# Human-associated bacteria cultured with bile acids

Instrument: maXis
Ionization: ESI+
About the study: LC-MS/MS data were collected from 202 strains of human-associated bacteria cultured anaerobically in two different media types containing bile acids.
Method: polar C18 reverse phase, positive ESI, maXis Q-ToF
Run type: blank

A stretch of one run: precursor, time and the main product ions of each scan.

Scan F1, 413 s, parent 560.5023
560.4993 100
558.3810 5
424.0799 7
419.2234 7
407.2354 4
382.7261 5
382.2357 5
377.9339 5
377.2265 4
375.1128 6
334.9663 5
333.2850 4
314.8203 5
313.3027 6
312.2923 5
307.2752 4
284.8403 4
262.1923 6
252.2661 7
244.9227 5
240.2411 5
215.0851 5
184.8868 9
184.0777 7
180.0763 7
158.9630 5
136.0852 5
90.9805 5

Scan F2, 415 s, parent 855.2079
855.2092 100
836.6105 6
811.5249 6
724.0266 5
679.9714 6
666.0299 6
588.5353 6
574.2729 7
571.5200 6
513.2998 5
503.2637 7
502.4420 8
373.0943 9
361.0226 7
357.0744 12
356.0723 16
355.0728 15
342.8786 7
297.0822 7
292.3050 7
286.9957 6
263.1321 6
198.1285 7
184.8889 11
128.9573 6
109.0986 6
85.1052 6
80.9208 9

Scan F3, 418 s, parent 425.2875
425.2877 100
423.3192 4
346.2017 5
345.0316 4
333.0769 5
315.1206 4
299.1092 5
287.0840 5
252.8773 4
238.1089 4
237.1058 5
224.1580 5
215.8899 4
213.0559 6
205.0832 4
203.0185 5
196.9784 6
193.9609 7
191.1470 5
184.0740 9
179.0705 4
166.0121 5
163.0140 5
135.0311 6
109.0999 5
98.9824 4
95.0838 4
90.9742 10

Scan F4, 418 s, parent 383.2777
383.2756 100
339.3240 11
304.1713 8
304.0199 8
254.9845 9
253.1067 7
251.1230 14
226.1013 10
223.0947 8
216.0440 10
212.0335 7
210.0807 7
188.9988 8
185.8870 15
181.0479 7
179.0650 7
172.9704 6
163.9050 7
159.0530 9
140.9939 6
140.0018 8
139.0905 8
123.0672 6
116.9594 10
100.0762 9
99.9810 7
95.0858 8
93.0686 9

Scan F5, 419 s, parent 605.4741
605.4709 100
603.5009 10
603.4576 17
603.4204 15
602.3883 12
576.4333 7
517.4317 8
496.4398 21
495.4240 8
452.7485 7
408.2770 7
405.3062 11
383.3161 13
377.2702 14
356.2729 8
355.2921 19
352.8031 8
321.2385 7
301.0619 7
277.0925 8
265.2572 10
236.2329 11
229.8789 7
204.9847 7
198.1846 9
137.1370 7
101.0720 7
90.9748 11
